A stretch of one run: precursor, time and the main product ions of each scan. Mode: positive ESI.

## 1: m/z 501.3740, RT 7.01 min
84.0826[1]
108.0916[1]
160.0983[1]
166.0928[1]
198.1259[1]
207.7972[1]
209.0999[1]
293.2460[1]
318.2420[1]
342.2033[1]
396.7467[1]
430.2422[1]
461.2319[1]
465.2903[1]
474.7876[1]
498.2800[1]
499.3718[20]
501.3751[100]

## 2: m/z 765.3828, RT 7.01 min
173.1366[4]
198.1572[4]
320.2609[5]
335.1724[6]
337.1043[40]
338.1088[8]
365.1354[7]
376.9240[5]
418.3698[4]
451.2113[7]
451.2683[100]
452.2663[37]
453.2698[16]
748.4240[4]
761.5810[4]
762.4753[5]
762.5435[5]
763.5012[8]

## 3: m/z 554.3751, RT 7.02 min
117.0887[6]
133.0840[4]
149.0600[4]
175.1345[8]
186.1236[9]
204.1012[4]
207.0338[4]
330.1624[4]
337.1020[5]
398.2589[4]
537.9926[7]
543.3890[4]
551.3006[4]
551.3312[7]
551.3619[5]
551.6253[4]
552.3270[8]
554.3731[100]

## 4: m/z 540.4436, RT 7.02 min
89.0605[20]
99.0820[14]
101.0720[15]
117.0907[40]
133.0848[19]
145.0871[12]
177.1085[29]
186.1265[19]
262.2024[32]
327.2019[35]
367.3134[26]
389.2559[19]
505.3401[17]
523.4191[86]
524.4342[33]
525.3953[13]
525.4285[17]
540.4501[100]

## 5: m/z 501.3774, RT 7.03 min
81.0310[1]
87.0469[1]
89.0596[1]
133.0862[1]
149.0651[1]
154.0874[2]
186.1322[1]
189.1231[1]
199.1402[1]
211.1027[1]
357.8603[1]
365.2620[1]
429.2379[1]
482.3868[1]
499.2709[1]
499.3144[2]
499.3743[19]
501.3756[100]

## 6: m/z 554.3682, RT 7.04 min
81.0254[3]
89.0605[3]
137.1058[3]
149.0561[3]
175.1311[3]
177.1098[4]
186.1256[3]
191.1481[3]
196.0790[3]
215.1449[4]
255.1584[4]
381.1419[4]
531.1256[4]
543.9068[4]
551.6371[6]
551.8083[3]
552.6469[4]
554.3727[100]

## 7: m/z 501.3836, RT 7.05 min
81.0725[2]
103.0393[1]
125.8458[2]
161.0872[1]
203.1286[2]
223.1139[1]
414.3059[2]
427.3291[1]
473.0820[1]
482.3537[2]
483.2798[2]
483.3593[2]
484.3842[2]
495.8389[1]
498.3535[1]
499.1727[2]
499.3764[35]
501.3774[100]

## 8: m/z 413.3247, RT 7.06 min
81.0669[1]
83.0810[1]
133.0987[1]
149.0572[1]
163.1493[1]
182.1074[1]
199.1441[1]
223.1477[1]
253.2090[1]
268.7997[1]
271.2127[1]
273.7988[1]
395.3137[1]
410.3284[1]
411.2651[1]
411.3055[3]
411.3643[15]
413.3236[100]

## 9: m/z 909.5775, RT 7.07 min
241.1052[5]
337.1021[5]
365.1436[5]
567.3028[6]
607.5696[6]
708.0183[6]
747.4755[5]
863.5586[9]
864.5756[6]
865.5767[7]
905.4960[7]
905.6077[7]
906.0032[5]
906.4255[7]
906.6215[5]
907.5482[6]
907.6146[7]
909.5815[100]

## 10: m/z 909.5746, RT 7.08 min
87.0443[7]
173.1356[4]
211.0889[4]
337.1034[6]
350.0049[6]
379.1742[5]
593.3259[5]
597.2373[5]
615.4299[5]
677.4824[5]
863.5681[11]
905.4904[4]
905.5629[12]
905.6266[9]
905.9999[6]
907.5602[11]
907.6382[4]
909.5743[100]

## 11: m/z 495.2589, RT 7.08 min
81.0318[5]
89.0587[10]
135.0827[4]
137.1016[5]
283.1725[8]
327.0668[6]
383.1326[29]
384.1371[9]
397.2774[7]
439.1964[31]
440.1861[8]
479.3971[9]
480.3966[6]
492.2932[5]
493.3231[8]
493.3611[5]
493.5448[6]
495.2543[100]

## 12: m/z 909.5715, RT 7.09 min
145.0817[5]
211.1333[6]
216.0589[5]
247.2482[6]
365.1321[9]
436.0627[5]
496.3293[6]
597.2957[8]
735.4196[7]
863.5394[7]
864.5473[13]
869.9365[6]
905.5192[6]
906.0057[12]
906.5206[11]
906.5876[5]
907.5592[17]
909.5798[100]

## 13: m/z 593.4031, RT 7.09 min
193.1245[8]
212.1514[8]
229.1555[9]
310.3142[10]
337.1069[10]
365.2502[8]
379.3250[8]
380.3495[8]
393.3344[9]
397.3659[7]
411.3647[20]
481.2592[7]
498.3641[7]
590.4310[70]
591.3054[19]
591.3820[15]
591.4353[32]
593.4039[100]

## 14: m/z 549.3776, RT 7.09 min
155.0961[5]
163.0744[5]
185.0434[5]
267.0713[6]
277.2164[6]
338.1176[6]
340.1787[5]
356.8800[5]
373.1096[5]
387.2652[5]
428.3683[5]
447.2453[5]
543.2990[6]
546.4026[51]
547.3130[5]
547.3596[25]
547.4055[10]
549.3749[100]

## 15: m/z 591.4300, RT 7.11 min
123.1171[2]
133.1025[3]
135.0769[2]
309.3265[2]
310.3066[2]
353.3105[2]
393.3489[19]
394.3550[6]
411.3618[100]
412.1942[2]
412.3684[27]
413.3695[6]
429.3785[8]
430.3661[4]
466.3224[2]
589.3485[5]
589.4290[70]
591.4305[15]

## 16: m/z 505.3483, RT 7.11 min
95.0895[5]
167.0336[8]
174.1256[7]
196.0430[5]
199.1501[5]
209.1149[4]
227.0886[6]
297.2456[8]
359.2702[6]
395.2010[5]
405.2836[5]
475.2174[7]
485.4037[4]
502.3797[39]
503.2846[5]
503.3303[4]
503.3852[16]
505.3476[100]

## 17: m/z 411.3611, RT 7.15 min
98.9770[6]
105.0657[6]
119.0850[6]
120.9709[8]
131.0934[11]
140.1564[11]
144.0750[7]
149.0638[14]
159.1148[7]
183.1150[8]
217.1658[7]
221.2374[7]
235.1486[9]
239.0201[8]
326.2035[7]
359.9892[8]
392.3438[7]
411.3658[100]

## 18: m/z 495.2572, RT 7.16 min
87.0414[1]
98.9861[2]
101.0561[4]
173.0219[2]
191.1818[2]
201.9349[3]
217.1584[2]
229.0484[1]
251.0320[2]
283.1740[3]
307.1158[2]
383.1317[2]
439.1974[3]
440.2000[1]
479.3990[2]
493.2196[2]
493.3318[21]
495.2566[100]

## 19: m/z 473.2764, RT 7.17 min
185.0094[15]
203.0260[19]
219.1874[12]
231.0108[41]
251.0470[14]
259.0885[21]
287.0721[30]
307.1084[18]
315.1450[41]
343.1403[44]
363.1626[22]
371.2055[13]
375.2037[13]
411.3256[16]
412.3227[20]
419.2320[17]
471.3424[100]
471.4128[19]

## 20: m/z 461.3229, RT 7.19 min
115.0482[4]
165.0905[4]
172.9923[4]
177.1632[4]
183.0843[4]
212.1134[4]
215.1388[5]
216.1496[4]
225.0461[4]
366.1497[4]
422.3550[5]
427.3223[6]
427.3614[5]
440.3653[5]
443.3608[8]
458.3607[18]
459.3563[14]
461.3254[100]

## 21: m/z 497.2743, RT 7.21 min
89.0672[2]
233.0788[2]
269.1374[2]
283.1728[3]
309.1324[2]
365.1929[16]
385.1463[6]
393.1858[11]
394.1931[3]
441.2071[10]
442.2126[5]
443.2180[2]
494.5703[15]
495.1749[2]
495.2564[38]
495.3360[5]
495.5681[10]
497.2741[100]

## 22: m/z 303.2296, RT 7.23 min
89.0233[13]
90.0254[8]
97.0628[9]
145.0866[86]
146.0952[12]
164.0712[7]
201.1488[8]
220.1627[8]
237.2256[8]
261.1982[9]
283.1900[8]
287.2227[6]
303.2255[100]

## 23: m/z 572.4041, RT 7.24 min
101.0668[28]
117.0914[100]
157.1032[17]
164.9327[16]
175.1338[35]
186.1254[24]
233.1727[35]
244.1687[17]
261.1082[15]
291.1540[17]
337.1046[46]
365.1326[19]
393.3463[17]
447.3034[22]
505.3408[26]
563.3746[21]
569.3850[27]
570.4394[17]

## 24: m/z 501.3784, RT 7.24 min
121.0418[2]
135.1011[2]
142.9509[2]
167.0343[2]
191.1151[2]
195.0279[3]
241.0719[2]
242.1241[2]
424.0190[2]
438.3475[2]
468.9211[2]
485.3567[2]
498.2792[3]
498.3649[3]
498.4591[2]
499.2930[2]
499.3726[21]
501.3755[100]

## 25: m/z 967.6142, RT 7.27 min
291.1638[9]
415.2305[5]
469.2038[5]
497.2047[5]
497.2729[8]
499.3742[5]
645.3894[7]
810.3478[5]
863.5645[6]
863.5927[6]
921.6119[7]
922.6256[12]
928.0269[6]
963.5858[6]
964.6555[5]
965.6198[6]
965.6769[7]
967.6232[100]

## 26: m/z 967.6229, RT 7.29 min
87.0453[6]
133.0869[5]
183.1161[5]
241.1105[5]
397.2596[5]
497.2814[9]
501.3806[5]
785.3278[4]
843.6414[5]
907.1747[5]
921.6075[18]
922.5850[5]
963.4914[5]
963.6599[9]
964.5280[7]
964.6620[6]
965.6577[7]
967.6194[100]

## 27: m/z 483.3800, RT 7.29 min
81.0350[7]
87.0451[11]
161.1298[9]
185.1294[6]
199.1066[9]
201.1622[8]
216.1067[7]
265.1129[9]
293.1757[20]
302.2664[6]
305.2228[10]
413.1957[6]
426.2937[11]
441.3011[7]
465.3751[9]
481.2570[12]
481.3342[25]
483.3800[100]

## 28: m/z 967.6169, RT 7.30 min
180.9858[4]
247.1394[7]
313.6858[7]
379.1582[5]
438.3854[5]
527.2422[5]
601.3201[11]
603.1837[5]
654.3306[6]
688.0765[5]
753.8016[5]
862.7107[7]
879.4647[5]
921.6101[7]
948.1609[5]
963.5511[5]
963.6690[15]
967.6183[100]

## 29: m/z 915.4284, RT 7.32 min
179.0677[5]
247.9323[4]
259.0346[5]
315.0965[9]
321.9282[3]
471.1747[2]
499.2442[2]
527.2406[3]
545.2482[4]
565.9598[2]
601.3117[100]
602.3148[29]
603.3202[8]
677.9728[4]
789.9879[3]

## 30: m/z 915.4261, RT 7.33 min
179.0681[3]
247.9318[4]
259.0331[4]
315.0974[10]
433.9416[2]
471.1747[3]
499.2437[2]
527.2375[5]
545.2502[4]
565.9597[2]
601.3109[100]
602.3131[31]
603.3170[6]
677.9734[5]
789.9895[4]

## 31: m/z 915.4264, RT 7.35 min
179.0673[3]
259.0330[3]
315.0952[6]
321.9287[2]
471.1773[3]
499.2432[3]
501.2560[2]
527.2419[2]
545.2469[3]
565.9642[3]
601.3124[100]
602.3146[32]
603.3167[8]
677.9739[4]
789.9926[5]

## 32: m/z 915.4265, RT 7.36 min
179.0685[6]
247.9317[3]
250.9128[3]
259.0356[2]
315.0972[9]
321.9285[2]
499.2426[3]
527.2397[3]
545.2510[4]
565.9597[3]
601.3114[100]
602.3125[31]
603.3195[6]
657.9733[2]
677.9728[7]
789.9923[7]

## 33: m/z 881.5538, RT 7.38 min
187.1474[4]
201.1683[8]
217.2020[5]
227.1817[4]
245.1548[7]
319.2385[6]
337.2609[7]
355.2645[100]
356.2714[13]
357.2746[6]
373.2830[8]
601.3052[11]
729.5432[7]
765.5541[10]
766.5758[8]
776.6484[5]
783.5825[10]
881.5627[13]

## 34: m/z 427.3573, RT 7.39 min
135.1154[7]
137.0939[9]
149.0972[10]
149.1326[7]
163.1105[9]
165.0910[100]
166.0966[16]
177.0932[9]
191.1005[9]
201.1260[8]
203.1055[10]
205.1210[17]
289.2134[8]
345.2747[5]
371.2932[6]
411.3723[7]
425.2829[7]
427.3521[64]

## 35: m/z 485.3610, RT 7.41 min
83.0829[5]
85.0995[4]
105.0330[4]
123.1144[4]
144.0716[4]
147.1177[4]
167.0314[4]
213.1654[5]
231.2037[4]
243.0549[4]
306.2148[6]
397.3115[7]
462.3553[5]
482.3857[6]
483.2690[5]
483.3141[10]
483.3832[58]
485.3586[100]

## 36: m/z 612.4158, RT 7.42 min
81.0308[4]
95.0872[3]
99.0805[3]
117.0926[13]
152.9970[3]
157.1218[3]
175.1276[6]
186.1241[7]
215.1451[3]
244.1622[2]
255.1555[2]
291.2295[4]
337.1108[3]
601.9308[3]
609.4069[4]
609.8642[4]
610.4334[2]
612.4168[100]

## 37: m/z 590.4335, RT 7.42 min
87.0429[16]
99.0822[12]
108.0355[13]
108.0850[28]
117.0907[100]
169.1712[9]
175.1308[85]
233.1755[23]
292.2299[10]
379.2000[22]
411.3606[22]
429.3674[25]
473.2370[14]
479.3368[10]
533.2584[20]
587.4021[20]
588.3993[16]
590.4264[10]

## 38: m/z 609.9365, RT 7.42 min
97.1040[35]
99.0455[41]
117.0910[88]
133.1020[30]
145.0985[41]
157.1053[44]
203.0468[34]
215.1337[40]
233.1732[80]
244.1700[100]
393.3487[41]
411.3566[84]
429.2892[46]
522.2645[30]
595.3146[36]
601.9194[42]
607.4612[41]
608.3498[37]

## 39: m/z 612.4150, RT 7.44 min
117.0901[8]
166.9883[3]
175.1364[5]
180.9895[3]
233.1779[2]
244.1666[2]
259.0418[2]
269.1402[3]
273.1893[3]
389.1688[3]
498.2936[2]
595.3259[3]
596.3391[3]
601.4191[3]
609.3993[2]
609.9281[6]
610.4361[2]
612.4165[100]

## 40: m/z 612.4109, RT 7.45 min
81.0314[3]
87.0441[3]
117.0887[4]
175.1248[3]
186.1262[3]
187.0981[3]
209.0531[5]
215.1421[3]
259.0339[4]
393.3409[3]
595.3414[7]
602.4288[6]
609.3226[6]
609.4142[4]
609.9694[4]
610.3467[5]
610.4324[5]
612.4163[100]

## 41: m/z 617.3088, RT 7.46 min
167.0722[2]
177.0286[3]
179.0683[7]
180.0707[2]
259.0336[3]
269.1389[5]
315.0995[13]
389.1787[3]
487.1712[3]
515.2390[3]
540.1873[2]
543.2255[2]
599.4221[3]
613.4147[2]
613.9258[6]
614.4175[6]
615.4263[7]
617.3063[100]

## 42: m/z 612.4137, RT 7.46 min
117.0917[3]
152.9933[2]
175.1407[3]
180.9889[4]
215.1418[4]
269.1331[4]
302.2071[3]
337.1033[3]
417.2367[3]
561.2385[3]
595.3184[6]
608.8745[3]
609.3230[5]
609.3975[3]
610.0120[3]
610.3458[7]
610.4222[3]
612.4152[100]

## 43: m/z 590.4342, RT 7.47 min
87.0432[14]
108.0843[23]
117.0925[87]
133.1001[11]
137.1042[33]
146.1120[14]
163.0494[11]
166.1252[21]
175.1329[100]
195.1428[20]
204.1553[15]
233.1799[28]
262.2020[19]
379.2067[12]
397.2258[13]
425.3097[15]
587.3366[25]
588.3978[12]

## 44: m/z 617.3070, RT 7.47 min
179.0688[6]
259.0370[3]
269.1363[5]
287.0954[2]
315.1017[6]
319.1902[2]
339.2696[2]
389.1714[6]
481.2490[3]
543.2253[2]
561.2469[5]
599.4218[2]
613.9261[4]
614.4269[9]
615.2337[2]
615.4313[10]
615.4753[3]
617.3066[100]

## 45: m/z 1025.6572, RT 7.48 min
271.1557[3]
358.2657[4]
366.8106[4]
499.3872[3]
507.4344[3]
551.3222[19]
567.3022[3]
675.5738[3]
692.7770[3]
732.9298[4]
802.1238[4]
979.6720[7]
980.6782[7]
1021.6383[3]
1021.6949[7]
1023.4993[3]
1023.6954[4]
1025.6588[100]

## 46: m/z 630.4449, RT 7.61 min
85.1030[13]
99.0793[12]
101.0689[10]
117.0897[100]
175.1337[33]
186.1255[40]
215.1462[46]
244.1653[20]
309.2731[13]
325.2019[20]
358.2728[10]
389.2587[12]
443.3361[12]
471.3239[10]
489.3452[11]
619.3865[11]
619.8927[13]
627.4108[12]

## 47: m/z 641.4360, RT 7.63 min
117.0918[5]
139.0757[3]
215.1484[4]
233.1770[3]
244.1674[10]
283.2571[3]
302.1979[4]
325.1989[18]
326.1864[4]
337.1026[12]
338.1033[3]
364.2033[3]
369.8116[3]
638.4420[4]
638.9667[7]
639.3474[5]
639.4612[6]
641.4381[100]

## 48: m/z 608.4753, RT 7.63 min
87.0461[6]
110.9892[6]
133.0917[6]
195.1339[9]
244.1853[7]
265.2527[5]
295.2125[5]
309.2273[6]
309.2786[100]
310.2858[26]
544.6882[5]
591.4430[25]
592.4433[10]
605.3271[5]
605.4125[14]
605.9089[6]
606.4253[8]
608.4783[64]

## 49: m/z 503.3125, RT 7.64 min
160.1159[3]
177.0293[5]
227.1258[3]
243.0377[7]
245.1470[5]
271.1044[5]
299.0980[3]
309.2830[3]
311.2802[3]
313.2743[3]
355.1557[4]
366.7573[3]
373.1775[10]
429.2380[17]
430.2375[3]
484.3716[3]
501.3597[4]
503.3102[100]

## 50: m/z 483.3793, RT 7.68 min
196.1286[3]
323.1129[3]
368.7018[2]
429.3671[2]
434.8724[3]
465.3868[3]
480.3462[2]
480.5511[5]
481.1724[3]
481.3518[100]
481.5528[3]
483.3766[87]

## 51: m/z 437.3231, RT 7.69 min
87.0425[3]
121.1036[4]
125.1115[5]
133.0877[3]
165.0890[4]
165.1494[5]
173.1154[4]
209.0880[4]
244.0719[3]
279.2579[5]
289.1597[4]
311.2637[4]
312.2834[5]
357.2709[4]
396.3161[4]
423.3392[4]
435.3319[7]
437.3241[100]

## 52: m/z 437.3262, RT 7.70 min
85.0673[4]
87.0409[5]
115.0795[5]
155.0689[3]
175.1188[3]
177.1292[4]
203.1829[3]
228.8789[4]
232.1100[4]
241.1706[4]
279.2267[4]
311.2650[4]
331.2025[3]
353.2953[4]
420.2550[4]
435.3045[6]
435.3474[4]
437.3234[100]

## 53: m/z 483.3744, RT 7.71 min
83.0846[1]
84.0918[1]
97.1019[1]
117.0843[2]
125.1003[3]
171.0256[1]
177.1380[2]
195.1819[2]
221.2209[1]
250.2536[2]
353.1015[2]
385.0821[1]
425.0954[1]
465.3656[2]
480.5438[2]
481.2539[2]
481.3540[26]
483.3786[100]

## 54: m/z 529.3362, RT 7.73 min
139.0771[12]
151.0751[18]
195.0603[17]
227.0884[13]
251.0516[100]
269.0718[55]
270.0664[12]
301.2210[11]
325.0898[10]
325.1270[46]
326.1310[23]
343.1375[13]
353.1967[14]
381.1965[27]
429.3869[11]
526.3222[15]
526.3882[20]
527.3852[17]

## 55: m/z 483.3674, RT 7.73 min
83.0883[17]
97.0955[16]
174.9893[12]
189.1150[14]
193.1945[10]
271.2164[11]
299.2714[11]
342.9997[11]
369.2736[16]
369.4108[11]
427.3456[17]
445.3650[13]
466.4508[17]
480.5523[28]
481.2535[13]
481.2984[14]
481.3602[100]
481.5532[43]

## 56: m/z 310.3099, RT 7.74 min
85.0937[14]
93.0661[11]
95.0872[9]
114.0913[10]
135.1165[9]
142.1205[14]
145.0995[9]
169.1609[8]
183.1349[10]
198.0849[8]
254.2455[8]
275.2742[13]
293.2201[9]
293.2829[18]
301.0664[8]
306.1797[10]
308.2893[10]
310.3066[100]

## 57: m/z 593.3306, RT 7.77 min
81.0323[8]
131.0887[6]
147.1174[6]
167.1170[6]
175.1478[6]
188.1070[6]
205.1665[9]
209.0199[7]
289.1917[6]
309.2782[6]
310.3137[8]
463.2247[6]
537.2710[14]
590.4190[10]
590.9046[7]
591.3273[15]
591.3923[12]
593.3280[100]

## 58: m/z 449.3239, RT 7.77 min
80.0573[6]
102.9745[8]
135.1158[6]
143.0921[11]
151.1110[6]
152.0733[6]
185.1149[5]
187.1485[6]
189.1284[5]
190.1646[6]
192.1099[5]
207.0993[5]
367.3404[7]
391.3235[6]
401.3513[5]
432.3763[7]
447.2936[19]
449.3276[100]

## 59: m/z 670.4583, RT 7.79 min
117.0913[13]
151.0736[3]
163.0737[3]
178.1228[4]
186.1219[6]
233.1872[3]
325.1962[4]
355.2780[3]
365.1445[6]
366.1437[4]
580.6273[3]
593.8699[3]
597.3527[3]
663.4213[4]
667.5010[10]
667.9747[5]
668.4902[15]
670.4575[100]

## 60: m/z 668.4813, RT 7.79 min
81.0273[26]
99.0795[35]
117.0886[95]
175.1306[41]
186.1155[40]
186.1371[40]
233.1663[35]
302.2126[36]
325.2036[100]
366.1389[32]
445.2777[39]
479.3686[29]
511.2301[26]
659.9850[33]
660.4715[33]
663.4153[48]
665.4262[83]
666.4556[31]

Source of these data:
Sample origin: Homo sapiens
Instrument: maXis
Sample: material: feces
Study: Danone fermentation study
MassIVE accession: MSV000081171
